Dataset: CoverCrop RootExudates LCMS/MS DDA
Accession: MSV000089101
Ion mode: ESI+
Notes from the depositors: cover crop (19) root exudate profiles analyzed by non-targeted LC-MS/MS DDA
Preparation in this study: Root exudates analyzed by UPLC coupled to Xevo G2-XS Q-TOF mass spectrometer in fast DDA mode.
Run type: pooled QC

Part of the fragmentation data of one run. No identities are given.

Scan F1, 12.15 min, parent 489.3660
448.208 100
447.303 30
449.216 26
427.406 24
123.117 16
243.040 14
315.211 14
361.273 14
341.047 12
429.358 12

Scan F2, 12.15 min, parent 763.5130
763.519 100
703.415 8
359.212 7
656.082 7
292.131 6
531.432 6
670.551 5
254.183 5
706.007 5
461.335 5

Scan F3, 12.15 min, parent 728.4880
728.492 100
694.442 96
694.949 92
694.475 49
700.801 29
644.392 28
694.923 25
628.420 19
693.516 12
691.349 11

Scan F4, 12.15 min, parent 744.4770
716.453 100
252.104 95
115.087 86
672.950 83
685.479 83
542.037 76
606.417 72
695.453 72
117.097 64
570.425 59

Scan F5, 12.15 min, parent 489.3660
448.229 100
448.209 87
449.242 37
449.219 33
457.325 25
431.352 15
405.295 14
339.219 13
408.266 13
453.369 13

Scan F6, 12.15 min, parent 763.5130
763.513 100
630.247 16
195.114 9
279.123 9
535.204 8
672.426 7
650.412 7
142.103 7
392.230 7
437.231 7

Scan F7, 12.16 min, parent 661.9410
628.409 100
628.905 62
629.397 27
309.281 22
144.079 15
307.264 13
587.567 12
530.427 11
133.086 11
375.200 9

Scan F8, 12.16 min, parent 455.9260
95.082 100
332.306 98
110.077 55
263.086 53
415.164 53
210.957 49
282.102 49
414.315 45
446.759 45
166.124 43

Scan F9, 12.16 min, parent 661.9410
628.410 100
628.910 44
629.407 12
629.435 8
590.490 7
144.081 5
89.061 5
363.266 5
90.060 4
181.088 4

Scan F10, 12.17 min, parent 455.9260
177.169 100
415.053 77
309.919 68
240.184 59
274.190 54
399.224 52
71.050 50
257.173 48
397.317 48
123.125 46

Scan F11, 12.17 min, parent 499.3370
357.158 100
281.073 62
179.106 55
453.110 50
306.134 47
406.260 45
347.243 42
270.863 40
377.205 40
441.293 40

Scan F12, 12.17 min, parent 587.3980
527.416 100
121.064 94
349.259 91
151.099 82
491.283 80
167.115 78
466.841 73
508.005 67
464.176 65
525.443 62

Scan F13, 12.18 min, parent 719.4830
578.520 100
577.520 47
579.525 43
578.552 27
509.168 26
465.103 26
628.395 22
650.454 22
483.879 21
83.091 19

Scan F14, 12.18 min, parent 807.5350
807.540 100
650.427 11
606.391 8
203.115 7
748.587 7
783.777 6
305.168 5
456.939 5
260.101 5
620.848 5

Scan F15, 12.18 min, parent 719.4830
719.479 100
578.527 46
561.165 14
433.328 12
435.169 11
606.394 11
579.526 10
375.333 9
235.135 8
701.466 8

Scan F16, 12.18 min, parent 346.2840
242.205 100
140.112 62
299.155 62
248.202 58
91.057 50
121.064 50
301.097 50
179.183 48
261.223 48
109.099 42

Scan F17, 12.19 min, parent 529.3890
96.096 100
67.059 98
448.228 87
471.204 66
153.078 63
443.403 61
486.403 59
471.368 54
94.076 50
309.189 48

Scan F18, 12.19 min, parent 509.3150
469.325 100
485.477 86
196.139 54
401.337 49
371.670 47
283.180 46
468.367 32
121.099 31
260.094 29
265.107 29

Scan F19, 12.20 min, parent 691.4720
550.497 100
551.504 33
691.474 29
592.883 18
424.263 13
416.245 10
462.316 9
407.474 9
408.168 9
517.406 9

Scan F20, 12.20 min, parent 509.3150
151.057 100
282.098 100
400.986 98
469.334 93
403.189 81
387.806 74
307.228 71
356.149 64
488.323 62
298.193 59

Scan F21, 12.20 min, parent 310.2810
72.045 100
128.109 37
114.090 32
142.128 13
114.097 11
142.121 9
156.140 8
170.158 8
109.107 8
100.079 7

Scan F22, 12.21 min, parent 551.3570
95.091 100
133.084 60
396.969 47
510.355 47
89.056 41
313.320 41
133.101 39
175.123 36
223.089 36
349.178 34

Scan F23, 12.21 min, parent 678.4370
518.856 100
87.049 94
665.852 65
351.721 63
661.622 56
619.454 46
346.185 45
209.084 44
123.046 41
211.095 41

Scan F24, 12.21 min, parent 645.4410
541.336 100
181.169 97
89.060 72
460.432 72
583.541 66
607.408 61
501.145 55
503.401 55
523.419 55
389.329 51

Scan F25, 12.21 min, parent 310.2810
72.046 100
128.110 23
142.122 18
114.090 11
114.096 11
156.137 10
107.086 9
184.166 7
170.153 7
109.104 6

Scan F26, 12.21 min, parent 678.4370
447.959 100
429.100 94
357.161 80
453.120 69
561.412 69
422.289 67
509.219 67
460.108 65
95.084 61
505.364 61

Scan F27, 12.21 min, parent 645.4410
361.316 100
115.072 58
562.379 49
567.354 48
463.317 44
349.190 42
377.279 42
509.359 38
626.078 37
189.169 36

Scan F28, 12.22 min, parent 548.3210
518.337 100
327.215 67
531.442 57
161.120 53
485.476 52
133.083 49
86.097 45
124.079 42
174.032 41
180.078 40

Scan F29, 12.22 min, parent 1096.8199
1095.139 100
1073.006 48
1011.740 39
1053.614 39
666.542 34
387.180 32
591.047 30
1014.713 30
1061.097 28
177.113 27

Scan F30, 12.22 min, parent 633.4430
291.166 100
340.698 71
361.215 65
574.464 53
235.180 46
571.513 41
433.160 38
559.417 36
335.272 33
515.406 32

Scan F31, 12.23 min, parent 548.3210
102.073 100
470.256 84
133.090 81
57.071 77
129.095 77
519.351 77
461.299 64
469.221 64
387.274 53
530.415 53

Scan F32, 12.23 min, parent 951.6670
951.662 100
911.118 3
373.175 3
936.960 2
738.205 2
135.050 2
558.333 2
379.206 2
663.421 1
771.874 1

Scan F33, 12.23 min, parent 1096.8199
351.246 100
1018.504 56
533.466 50
1079.790 44
263.141 34
821.625 34
1075.197 34
1089.069 34
785.446 33
133.098 31

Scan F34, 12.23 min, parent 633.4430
633.435 100
572.530 49
616.457 36
616.520 29
615.451 27
323.207 26
447.381 23
476.325 22
133.087 20
502.475 20

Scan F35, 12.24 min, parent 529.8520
496.331 100
331.277 41
529.856 38
502.323 28
167.114 26
473.259 24
429.338 22
496.351 20
256.212 20
305.293 19

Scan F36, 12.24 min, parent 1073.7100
1073.698 100
942.420 4
372.252 3
1035.641 2
623.164 2
663.623 2
1027.357 2
379.225 2
473.356 2
1015.720 2

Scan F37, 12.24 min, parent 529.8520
496.329 100
489.403 89
178.131 78
496.833 70
179.094 68
496.848 55
217.141 54
258.922 51
471.241 51
123.041 41

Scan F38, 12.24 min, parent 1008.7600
1008.762 100
991.737 20
117.093 10
997.098 10
617.380 9
827.596 8
133.089 8
357.347 8
355.186 7
453.253 7

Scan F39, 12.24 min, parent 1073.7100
1073.699 100
1015.477 3
536.401 2
716.594 2
797.526 2
770.474 1
838.521 1
744.842 1
466.988 1
520.262 1

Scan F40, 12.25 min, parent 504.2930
246.122 100
463.328 94
461.435 85
400.991 79
293.259 77
427.385 75
89.071 63
280.256 63
133.084 60
149.133 54

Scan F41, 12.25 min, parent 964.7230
964.732 100
947.696 16
947.665 8
948.688 8
791.832 7
357.340 7
177.122 7
221.141 6
89.069 5
399.272 5

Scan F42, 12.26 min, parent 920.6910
920.690 100
903.662 18
904.664 10
133.089 10
397.242 6
177.108 5
904.698 5
219.129 4
265.161 4
221.150 4

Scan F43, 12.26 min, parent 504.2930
224.143 100
485.400 92
445.377 85
345.278 83
258.098 73
165.134 70
149.131 68
469.411 60
303.203 52
385.281 52

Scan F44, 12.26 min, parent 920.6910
920.688 100
903.672 19
133.085 7
904.673 6
177.116 5
313.309 4
904.646 3
99.117 3
269.292 3
397.256 3

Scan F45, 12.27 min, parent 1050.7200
1050.706 100
699.468 18
1032.689 8
700.472 8
1033.721 5
589.477 3
1033.675 2
919.625 2
937.644 2
673.497 2

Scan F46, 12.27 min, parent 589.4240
411.362 100
545.409 100
377.302 90
207.102 85
207.133 75
390.302 62
401.290 62
584.664 59
292.201 56
447.837 56

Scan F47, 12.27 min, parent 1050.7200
1050.709 100
699.473 15
1032.706 10
1033.698 4
700.472 4
455.283 3
700.449 2
596.426 2
1033.677 2
681.452 2

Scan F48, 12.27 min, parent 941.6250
941.620 100
895.118 7
157.092 5
161.028 4
185.137 3
575.817 3
821.604 2
626.986 2
302.979 2
247.172 2

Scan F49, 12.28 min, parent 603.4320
389.357 100
543.451 59
587.446 52
503.426 48
543.404 42
405.322 38
557.366 38
433.374 37
445.384 37
585.435 36

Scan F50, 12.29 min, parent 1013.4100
1013.395 100
978.718 12
900.739 8
827.612 7
516.382 6
810.555 5
958.006 5
999.205 5
432.225 4
822.271 4

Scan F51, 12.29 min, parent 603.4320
445.337 100
318.291 67
275.242 56
587.384 49
335.248 48
503.395 46
487.427 41
565.395 41
586.483 38
85.103 36

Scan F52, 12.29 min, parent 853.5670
853.563 100
530.206 5
605.952 2
379.218 2
557.339 2
831.973 2
595.389 2
514.309 1
773.603 1
795.716 1

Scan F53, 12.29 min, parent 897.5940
747.250 100
626.250 95
822.294 84
836.495 84
880.029 72
442.306 67
529.674 65
727.421 65
728.517 65
272.273 63

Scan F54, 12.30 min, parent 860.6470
860.647 100
184.075 29
435.282 25
517.312 14
571.698 13
175.139 12
495.135 11
757.474 11
84.085 11
155.073 11

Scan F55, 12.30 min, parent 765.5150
765.508 100
453.224 5
372.250 5
705.526 4
758.483 4
661.374 4
702.502 4
349.317 3
704.316 3
598.351 3

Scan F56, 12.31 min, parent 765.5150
765.512 100
549.416 5
434.350 3
522.393 3
706.520 3
658.479 2
124.089 2
521.429 2
732.539 2
333.132 2

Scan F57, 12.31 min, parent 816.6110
749.538 100
181.890 48
547.339 48
697.404 43
220.148 41
774.942 38
89.062 29
519.387 28
434.272 27
703.503 26

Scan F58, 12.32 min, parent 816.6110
747.386 100
204.162 47
560.364 46
782.501 46
531.431 43
666.323 43
757.525 43
749.534 41
601.348 40
473.291 37

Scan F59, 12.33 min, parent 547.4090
547.413 100
433.362 53
375.330 36
80.956 19
490.396 19
109.112 17
473.386 17
447.380 16
459.432 15
489.381 14

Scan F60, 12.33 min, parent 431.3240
391.222 100
255.180 96
413.375 62
248.968 60
263.211 60
175.008 56
213.175 56
121.094 54
327.257 54
107.085 52

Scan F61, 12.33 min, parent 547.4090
433.365 100
447.384 47
448.377 31
375.333 30
485.461 26
471.317 22
375.314 18
109.070 18
491.301 17
375.718 16

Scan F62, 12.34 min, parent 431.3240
431.319 100
388.373 79
135.117 70
231.219 68
391.142 63
391.309 56
315.110 54
95.092 51
109.114 51
218.203 51

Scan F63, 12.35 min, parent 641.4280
417.198 100
452.392 98
612.914 94
543.324 81
588.500 81
284.267 73
264.207 62
493.309 56
613.416 56
123.083 54

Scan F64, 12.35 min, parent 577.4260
577.426 100
517.450 33
536.352 29
517.416 20
95.086 19
538.232 16
491.415 15
559.462 15
259.084 14
515.431 14

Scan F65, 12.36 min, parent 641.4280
526.845 100
612.911 68
95.087 54
113.058 48
612.409 48
71.086 46
279.100 39
457.293 38
522.898 38
570.347 38

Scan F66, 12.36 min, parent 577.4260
517.441 100
531.413 33
517.419 30
347.385 29
284.101 22
220.175 20
232.123 20
538.284 19
381.305 19
307.156 18

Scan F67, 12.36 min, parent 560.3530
363.299 100
431.350 85
473.434 72
135.129 70
235.135 66
473.364 66
125.028 61
227.098 57
496.352 56
501.401 49

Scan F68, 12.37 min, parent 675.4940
675.497 100
335.168 4
629.380 3
378.277 3
489.359 3
447.343 3
319.112 2
473.239 2
317.862 2
598.469 2

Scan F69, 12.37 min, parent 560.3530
558.715 100
473.441 94
136.057 89
415.347 87
298.864 85
501.435 85
519.398 85
515.304 72
149.091 64
179.069 64

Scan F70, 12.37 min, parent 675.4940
101.069 100
659.409 98
575.475 87
515.446 72
604.460 70
65.922 68
573.463 68
615.440 59
586.499 57
226.109 50

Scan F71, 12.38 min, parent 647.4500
647.454 100
612.912 30
111.128 26
361.327 23
483.372 20
533.462 19
613.405 17
605.230 15
603.449 15
607.367 15

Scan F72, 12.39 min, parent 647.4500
477.413 100
291.238 93
547.429 89
166.100 62
421.133 52
525.341 52
231.215 49
527.840 49
419.356 47
373.312 45

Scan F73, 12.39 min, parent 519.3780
459.382 100
478.378 47
291.203 27
460.383 26
445.368 22
252.110 18
194.049 18
461.350 17
210.188 15
417.331 15

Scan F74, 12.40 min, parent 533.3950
445.399 100
445.369 62
473.385 59
515.454 51
266.704 49
530.858 47
475.383 46
347.148 45
118.978 40
515.403 37

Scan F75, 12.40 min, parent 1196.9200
463.335 100
643.488 94
175.133 71
1180.835 61
1179.883 58
349.264 47
241.156 45
925.039 42
750.354 37
618.607 36

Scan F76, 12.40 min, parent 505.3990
97.108 100
445.366 79
459.390 78
273.126 77
422.493 60
447.408 60
447.377 58
417.369 57
190.989 52
193.088 48

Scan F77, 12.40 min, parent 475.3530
435.286 100
81.069 48
123.089 44
394.291 43
457.354 41
429.299 40
388.372 38
429.326 37
121.100 35
269.041 33

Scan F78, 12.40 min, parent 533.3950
516.414 100
515.410 88
515.443 72
445.408 66
459.265 58
473.405 52
445.358 42
472.414 42
471.421 41
493.286 40

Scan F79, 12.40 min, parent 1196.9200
465.351 100
141.139 95
175.154 90
1159.614 89
786.622 84
763.583 77
346.815 69
175.130 68
233.173 66
291.218 58

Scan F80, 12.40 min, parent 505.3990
447.374 100
447.394 71
446.377 70
321.141 64
487.396 57
192.036 50
495.241 41
420.256 40
448.407 38
219.139 34

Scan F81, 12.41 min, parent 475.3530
429.289 100
109.101 81
457.399 66
435.271 65
123.116 60
163.106 59
429.306 55
356.314 54
387.356 53
367.184 52

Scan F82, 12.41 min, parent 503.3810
415.391 100
485.412 68
432.386 54
485.392 50
416.396 44
463.368 22
486.404 22
435.293 12
303.249 11
471.344 11

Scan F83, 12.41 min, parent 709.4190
531.394 100
123.049 82
369.174 74
175.143 71
226.953 68
651.383 60
573.339 56
445.360 52
238.183 48
243.029 45

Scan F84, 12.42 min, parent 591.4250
591.420 100
504.449 20
531.436 20
574.469 20
529.463 19
533.465 18
546.407 15
549.453 15
142.947 14
532.467 13

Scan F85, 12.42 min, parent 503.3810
485.403 100
415.403 58
416.393 54
415.388 48
486.406 40
432.381 37
441.408 29
441.424 15
463.196 13
442.409 13

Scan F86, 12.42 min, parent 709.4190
669.460 100
498.232 86
629.521 66
649.511 59
666.962 59
692.449 59
409.337 55
650.491 54
526.440 50
618.433 46

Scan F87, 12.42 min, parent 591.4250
531.445 100
574.460 100
475.431 90
529.451 88
545.399 86
349.267 84
116.079 81
491.414 81
573.543 80
529.510 74

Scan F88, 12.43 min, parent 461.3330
321.254 100
461.330 90
415.275 86
416.291 44
415.298 37
416.269 37
339.201 36
347.220 36
95.087 33
421.271 28

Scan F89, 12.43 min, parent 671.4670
227.127 100
626.482 80
370.294 68
540.471 67
123.122 67
539.281 65
512.470 61
227.135 57
383.202 57
655.538 55

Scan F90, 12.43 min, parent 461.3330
415.278 100
443.389 50
339.205 46
421.235 33
339.192 31
166.176 26
421.272 21
325.231 18
416.282 15
443.365 14

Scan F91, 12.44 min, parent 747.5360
681.511 100
177.028 92
557.098 80
688.505 78
549.387 77
253.110 73
687.170 64
459.182 59
685.498 59
275.189 53

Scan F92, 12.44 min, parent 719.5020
578.533 100
578.506 39
579.544 32
533.338 31
268.108 23
678.381 19
699.476 19
493.336 17
263.139 17
335.237 17

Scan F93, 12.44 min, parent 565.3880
442.808 100
263.202 75
503.469 67
447.400 61
492.315 52
253.244 50
471.436 48
363.283 46
195.144 44
506.357 44

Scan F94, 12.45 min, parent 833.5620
833.565 100
123.024 9
807.518 9
419.236 6
371.092 6
355.059 6
431.098 5
764.427 5
797.334 4
193.209 4

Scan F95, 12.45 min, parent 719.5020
578.522 100
719.493 91
578.546 32
577.512 28
433.247 18
291.158 17
459.389 17
309.198 16
478.108 16
543.437 15

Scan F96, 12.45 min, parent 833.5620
833.570 100
262.242 10
281.051 10
573.465 9
735.473 9
770.539 9
323.234 8
355.065 8
140.073 7
356.088 6

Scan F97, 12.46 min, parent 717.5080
577.520 100
658.496 11
391.266 8
275.241 6
447.350 5
489.398 5
193.095 5
658.443 5
164.079 4
379.182 4

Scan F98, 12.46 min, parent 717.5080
577.534 100
577.512 87
189.177 13
578.523 13
403.359 8
648.388 8
247.134 8
559.404 7
479.157 7
644.405 7

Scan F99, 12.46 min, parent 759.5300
759.540 100
406.279 15
646.063 14
699.496 12
184.068 10
199.123 8
602.892 8
499.461 8
456.325 7
518.384 7

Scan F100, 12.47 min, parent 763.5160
763.526 100
633.503 53
475.398 41
729.987 39
677.541 38
405.299 36
729.464 34
430.368 32
467.272 30
604.461 26
